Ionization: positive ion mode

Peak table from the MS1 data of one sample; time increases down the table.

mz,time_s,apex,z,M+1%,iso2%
335.133,289,3.6e4,-,-,-
211.096,289,3.1e4,-,-,-
301.128,289,2.9e4,-,-,-
328.160,291,1.4e5,-,-,-
356.155,291,8.6e4,-,-,-
190.107,291,8.3e4,-,-,-
406.129,291,8.3e4,-,-,-
330.112,291,7.7e4,-,-,-
149.081,291,6.7e4,-,-,-
399.197,291,6.4e4,-,-,-
280.048,291,6.1e4,-,-,-
430.181,291,5.8e4,-,-,-
311.134,291,5.6e4,-,-,-
250.056,291,5.1e4,-,-,-
138.055,291,4.7e4,-,-,-
296.170,291,4.7e4,-,-,-
171.065,291,2.9e4,-,-,-
421.134,293,4.7e4,-,-,-
262.128,293,4.1e4,-,-,-
162.058,293,4.1e4,-,-,-
183.101,293,3.7e4,-,-,-
176.107,293,3.4e4,-,-,-
834.408,293,3.3e4,-,-,-
229.154,293,3.2e4,-,-,-
290.184,294,2.0e5,-,-,-
101.096,294,1.8e5,-,-,-
283.165,294,5.6e4,-,-,-
819.415,294,5.0e4,-,-,-
179.070,294,4.0e4,-,-,-
196.091,294,3.8e4,-,-,-
123.044,294,3.7e4,-,-,-
302.196,294,2.9e4,-,-,-
458.692,296,3.7e5,2,35,-
342.176,296,2.1e5,-,-,-
181.053,296,1.9e5,-,-,-
180.088,296,1.7e5,-,-,-
298.176,296,1.3e5,-,-,-
642.288,296,1.2e5,-,-,-
343.104,296,1.2e5,-,-,-
164.159,296,4.6e4,-,-,-
579.400,296,3.8e4,-,-,-
223.108,296,2.9e4,-,-,-
171.034,296,2.8e4,-,-,-
135.101,298,2.6e5,-,-,-
412.121,298,1.9e5,-,-,-
544.261,298,7.3e4,-,-,-
180.159,298,5.6e4,-,-,-
510.196,298,5.2e4,-,-,-
540.946,298,5.2e4,-,-,-
355.150,298,4.9e4,-,-,-
152.128,298,3.6e4,-,-,-
285.194,298,3.4e4,-,-,-
332.134,300,4.0e5,1,14,-
312.165,300,2.8e5,1,10,-
517.155,300,2.7e5,1,23,-
696.235,300,2.0e5,1,30,-
133.086,300,1.6e5,-,-,-
624.286,300,1.6e5,-,-,-
119.107,300,1.6e5,-,-,-
384.115,300,1.4e5,-,-,-
281.159,300,1.3e5,-,-,-
115.075,300,8.5e4,-,-,-
117.091,300,7.6e4,-,-,-
475.240,300,6.8e4,-,-,-
295.138,300,6.6e4,-,-,-
102.090,300,6.4e4,-,-,-
445.207,300,6.1e4,-,-,-
279.144,300,5.8e4,-,-,-
265.143,300,5.5e4,-,-,-
298.186,300,5.4e4,-,-,-
315.107,300,3.6e4,-,-,-
177.034,302,2.9e5,-,-,-
325.092,302,8.4e4,-,-,-
466.192,302,7.0e4,-,-,-
318.118,302,6.1e4,-,-,-
301.092,302,6.1e4,-,-,-
464.189,302,5.8e4,-,-,-
613.319,302,3.7e4,-,-,-
579.279,302,3.6e4,-,-,-
283.679,302,3.4e4,-,-,-
292.212,302,3.3e4,-,-,-
370.171,303,3.2e5,-,-,-
288.090,303,2.4e5,-,-,-
204.159,303,2.0e5,-,-,-
163.039,303,5.2e4,-,-,-
304.085,303,4.9e4,-,-,-
248.064,303,4.4e4,-,-,-
427.207,303,3.9e4,-,-,-
240.086,303,3.0e4,-,-,-
218.081,303,2.9e4,-,-,-
220.100,305,4.4e5,-,-,-
102.055,305,2.8e5,-,-,-
143.106,305,2.2e5,-,-,-
464.122,305,1.0e5,-,-,-
230.102,305,6.9e4,-,-,-
283.429,305,6.1e4,-,-,-
408.186,305,5.1e4,-,-,-
245.138,305,4.1e4,-,-,-
373.149,305,3.1e4,-,-,-
177.112,305,3.1e4,-,-,-
192.061,305,2.8e4,-,-,-
195.068,307,2.0e5,-,-,-
186.076,307,2.0e5,-,-,-
236.058,307,2.0e5,-,-,-
158.081,307,1.8e5,-,-,-
522.182,307,1.2e5,1,22,-
460.673,307,1.0e5,-,-,-
217.107,307,8.5e4,-,-,-
307.168,307,6.4e4,-,-,-
218.048,307,5.7e4,-,-,-
235.117,307,5.5e4,-,-,-
309.130,307,5.4e4,-,-,-
552.143,307,5.3e4,-,-,-
261.144,307,5.1e4,-,-,-
199.096,307,4.1e4,-,-,-
181.049,307,3.5e4,-,-,-
148.141,309,1.6e5,-,-,-
125.096,309,1.1e5,-,-,-
482.187,309,9.7e4,-,-,-
231.134,309,9.3e4,-,-,-
452.170,309,6.0e4,-,-,-
578.292,309,5.1e4,-,-,-
551.724,309,5.0e4,-,-,-
384.187,309,4.5e4,-,-,-
377.569,309,3.6e4,3,90,-
423.148,309,3.0e4,-,-,-
416.212,310,2.9e5,1,14,-
248.185,310,1.8e5,-,-,-
561.211,310,1.7e5,1,21,-
408.176,310,1.6e5,-,-,-
445.104,310,1.4e5,-,-,-
499.228,310,1.2e5,-,-,-
237.133,310,8.2e4,-,-,-
440.148,310,6.5e4,-,-,-
305.159,310,5.8e4,-,-,-
102.034,310,5.6e4,-,-,-
326.642,310,3.0e4,-,-,-
188.073,311,2.4e5,-,-,-
102.090,311,1.4e5,-,-,-
527.260,311,4.6e4,-,-,-
883.299,311,3.9e4,-,-,-
579.299,311,3.3e4,-,-,-
579.158,311,3.1e4,-,-,-
392.148,313,3.0e5,1,14,11
329.327,313,2.7e5,1,16,-
184.090,313,6.0e4,-,-,-
467.239,313,3.2e4,-,-,-
603.276,314,4.7e5,1,33,-
206.094,314,3.6e5,1,15,-
146.060,314,3.1e5,1,11,-
237.087,314,1.5e5,-,-,-
148.141,314,1.3e5,-,-,-
571.286,314,1.2e5,1,21,-
159.092,314,1.1e5,-,-,-
144.081,314,9.5e4,-,-,-
221.174,314,8.0e4,-,-,-
425.265,314,7.7e4,-,-,-
189.068,314,6.4e4,-,-,-
511.265,314,6.0e4,-,-,-
595.374,314,5.7e4,-,-,-
132.081,314,5.6e4,-,-,-
525.208,314,5.3e4,-,-,-
221.092,314,5.0e4,-,-,-
216.559,314,4.9e4,-,-,-
188.870,314,4.7e4,-,-,-
148.642,314,4.5e4,-,-,-
188.852,314,4.5e4,-,-,-
543.219,314,4.4e4,-,-,-
188.866,314,4.3e4,-,-,-
205.439,314,4.2e4,-,-,-
188.843,314,4.0e4,-,-,-
188.884,314,3.9e4,-,-,-
170.060,314,3.8e4,-,-,-
553.276,314,3.8e4,-,-,-
118.065,314,3.7e4,-,-,-
188.892,314,3.4e4,-,-,-
408.142,314,3.2e4,-,-,-
190.122,314,3.0e4,-,-,-
231.170,314,3.0e4,-,-,-
169.122,314,2.9e4,-,-,-
546.245,314,2.8e4,-,-,-
202.089,315,4.3e5,-,-,-
625.804,315,1.6e5,-,-,-
444.235,315,1.4e5,-,-,-
598.254,315,1.2e5,-,-,-
513.281,315,1.2e5,-,-,-
579.285,315,5.0e4,-,-,-
579.266,315,4.3e4,-,-,-
291.180,315,4.3e4,-,-,-
513.208,315,4.2e4,-,-,-
188.874,315,4.1e4,-,-,-
579.358,315,3.5e4,-,-,-
188.881,315,3.4e4,-,-,-
579.081,315,3.3e4,-,-,-
579.098,315,3.2e4,-,-,-
188.835,315,3.0e4,-,-,-
188.888,315,2.9e4,-,-,-
472.246,315,2.9e4,-,-,-
239.149,316,1.2e5,-,-,-
787.321,316,1.1e5,-,-,-
265.121,316,9.3e4,-,-,-
256.175,316,7.6e4,-,-,-
595.167,316,5.3e4,-,-,-
579.253,316,4.8e4,-,-,-
284.207,316,4.8e4,-,-,-
309.190,316,4.7e4,-,-,-
209.565,316,4.0e4,-,-,-
292.212,317,1.9e5,-,-,-
483.234,317,4.5e4,-,-,-
102.128,317,4.1e4,-,-,-
698.336,317,3.7e4,-,-,-
373.190,317,3.4e4,-,-,-
209.092,317,3.3e4,-,-,-
579.186,317,3.0e4,-,-,-
475.149,317,2.9e4,-,-,-
222.096,317,2.9e4,-,-,-
229.607,319,1.7e5,-,-,-
432.132,319,1.2e5,-,-,-
626.305,319,8.5e4,2,44,-
243.183,319,7.5e4,-,-,-
199.180,319,5.6e4,-,-,-
182.081,319,5.2e4,-,-,-
557.233,319,4.1e4,-,-,-
607.265,319,4.1e4,-,-,-
219.123,319,3.9e4,-,-,-
384.662,319,3.5e4,-,-,-
579.114,319,3.2e4,-,-,-
496.173,319,3.0e4,-,-,-
293.149,320,2.3e5,1,17,-
690.325,320,1.6e5,2,74,-
480.207,320,1.1e5,-,-,-
472.138,320,1.0e5,1,25,-
331.206,320,7.0e4,-,-,-
261.144,320,6.4e4,-,-,-
540.612,320,4.8e4,-,-,-
554.158,320,4.2e4,-,-,-
458.159,321,1.6e5,-,-,-
299.093,321,7.8e4,-,-,-
187.108,321,7.8e4,-,-,-
609.265,321,6.2e4,-,-,-
354.176,321,3.8e4,-,-,-
122.027,321,3.8e4,-,-,-
296.170,321,3.6e4,-,-,-
612.201,321,3.2e4,-,-,-
185.153,321,3.1e4,-,-,-
158.003,323,4.6e5,-,-,-
228.086,323,2.7e5,-,-,-
136.062,323,1.5e5,-,-,-
326.144,323,1.4e5,-,-,-
243.099,323,1.2e5,-,-,-
114.091,323,7.0e4,-,-,-
187.133,323,5.9e4,-,-,-
405.175,323,5.6e4,-,-,-
210.076,323,5.1e4,-,-,-
243.122,323,4.7e4,-,-,-
436.342,323,4.4e4,-,-,-
282.221,323,3.5e4,-,-,-
579.217,323,3.3e4,-,-,-
422.202,325,3.4e5,1,19,-
314.280,325,1.6e5,-,-,-
446.148,325,1.2e5,-,-,-
277.093,325,9.8e4,-,-,-
225.112,325,9.5e4,-,-,-
281.099,325,9.1e4,-,-,-
464.189,325,8.8e4,-,-,-
320.080,325,7.3e4,-,-,-
221.103,325,6.9e4,-,-,-
148.638,325,4.6e4,-,-,-
222.116,325,3.9e4,-,-,-
161.107,326,3.3e5,-,-,-
370.171,326,2.7e5,-,-,-
522.182,326,1.5e5,1,27,-
308.195,326,1.4e5,-,-,-
181.049,326,1.3e5,-,-,-
278.142,326,1.0e5,-,-,-
191.091,326,1.0e5,-,-,-
515.261,326,8.9e4,2,47,-
447.208,326,7.7e4,-,-,-
353.144,326,7.6e4,-,-,-
173.081,326,6.4e4,-,-,-
505.155,326,5.7e4,-,-,-
147.031,326,4.6e4,-,-,-
199.029,326,4.5e4,-,-,-
510.218,326,4.3e4,-,-,-
487.145,326,3.6e4,-,-,-
171.034,326,2.8e4,-,-,-
292.212,328,3.6e5,1,14,-
355.102,328,3.3e5,-,-,-
488.170,328,3.2e5,1,20,-
631.198,328,2.7e5,1,27,-
218.102,328,1.5e5,-,-,-
252.086,328,4.0e4,-,-,-
534.182,330,1.4e5,-,-,-
318.155,330,1.3e5,-,-,-
501.160,330,1.1e5,-,-,-
230.175,330,9.8e4,-,-,-
281.113,330,9.3e4,-,-,-
291.180,330,8.6e4,-,-,-
309.191,330,8.1e4,-,-,-
248.101,330,6.1e4,-,-,-
456.143,330,4.9e4,-,-,-
197.853,330,4.1e4,-,-,-
579.234,330,4.0e4,-,-,-
188.879,330,3.9e4,-,-,-
188.855,330,3.6e4,-,-,-
165.102,330,3.4e4,-,-,-
151.096,330,3.0e4,-,-,-
178.036,330,2.9e4,-,-,-
188.837,330,2.8e4,-,-,-
145.084,332,4.3e5,-,-,-
483.234,332,1.7e5,-,-,-
346.132,332,1.5e5,-,-,-
312.165,332,1.4e5,-,-,-
631.271,332,1.1e5,-,-,-
263.112,332,1.1e5,-,-,-
186.149,332,1.0e5,-,-,-
292.121,332,8.9e4,-,-,-
143.070,332,8.9e4,-,-,-
323.133,332,7.8e4,-,-,-
280.139,332,7.1e4,-,-,-
393.151,332,6.1e4,-,-,-
345.115,332,6.0e4,-,-,-
130.159,332,5.4e4,-,-,-
269.102,332,5.4e4,-,-,-
353.134,332,4.7e4,-,-,-
132.003,332,3.7e4,-,-,-
551.384,332,3.4e4,-,-,-
185.165,332,3.3e4,-,-,-
404.908,332,3.2e4,-,-,-
413.157,333,2.0e5,-,-,-
180.102,333,2.0e5,-,-,-
456.153,333,1.3e5,-,-,-
277.128,333,1.3e5,-,-,-
339.155,333,9.3e4,-,-,-
371.229,333,8.9e4,-,-,-
235.144,333,8.7e4,-,-,-
321.118,333,7.1e4,-,-,-
130.008,333,7.0e4,-,-,-
712.243,333,5.4e4,-,-,-
168.138,333,5.0e4,-,-,-
313.092,333,3.5e4,-,-,-
368.191,333,3.2e4,-,-,-
159.101,333,2.9e4,-,-,-
532.224,335,3.6e5,1,19,-
419.155,335,1.4e5,-,-,-
295.165,335,1.3e5,-,-,-
396.186,335,1.2e5,-,-,-
384.059,335,6.9e4,-,-,-
369.212,335,6.7e4,-,-,-
600.816,335,4.1e4,-,-,-
326.632,335,2.9e4,-,-,-
177.167,337,2.6e5,2,22,-
446.148,337,1.8e5,-,-,-
426.162,337,1.4e5,-,-,-
234.133,337,7.8e4,-,-,-
168.654,337,7.3e4,-,-,-
251.139,337,6.6e4,-,-,-
636.804,337,4.3e4,2,87,-
579.194,337,3.3e4,-,-,-
167.646,339,2.2e5,2,19,-
169.086,339,2.0e5,-,-,-
331.139,339,1.6e5,-,-,-
516.176,339,1.3e5,-,-,-
247.039,339,1.1e5,-,-,-
822.303,339,8.3e4,-,-,-
203.223,339,8.1e4,-,-,-
408.180,339,7.6e4,-,-,-
351.312,339,6.9e4,-,-,-
159.133,339,4.8e4,-,-,-
540.947,339,3.7e4,-,-,-
386.202,341,2.6e5,-,-,-
428.212,341,1.9e5,-,-,-
265.128,341,7.4e4,-,-,-
392.155,341,7.0e4,-,-,-
206.121,341,6.8e4,-,-,-
194.102,341,6.7e4,-,-,-
365.084,341,6.5e4,-,-,-
197.857,341,5.7e4,-,-,-
127.075,341,5.3e4,-,-,-
188.110,341,4.1e4,-,-,-
123.080,341,3.9e4,-,-,-
307.139,341,3.2e4,-,-,-
685.198,343,3.1e5,-,-,-
702.224,343,3.0e5,-,-,-
323.160,343,2.9e5,1,19,-
523.144,343,2.6e5,-,-,-
176.110,343,2.4e5,-,-,-
347.207,343,1.9e5,-,-,-
274.201,343,1.8e5,-,-,-
427.055,343,1.5e5,-,-,-
452.206,343,9.8e4,-,-,-
367.060,343,9.6e4,-,-,-
532.250,343,9.3e4,-,-,-
411.077,343,8.7e4,-,-,-
427.118,343,5.9e4,-,-,-
164.042,343,4.5e4,-,-,-
396.014,343,3.8e4,-,-,-
266.232,343,3.5e4,-,-,-
430.207,343,3.4e4,-,-,-
183.065,344,3.9e5,-,-,-
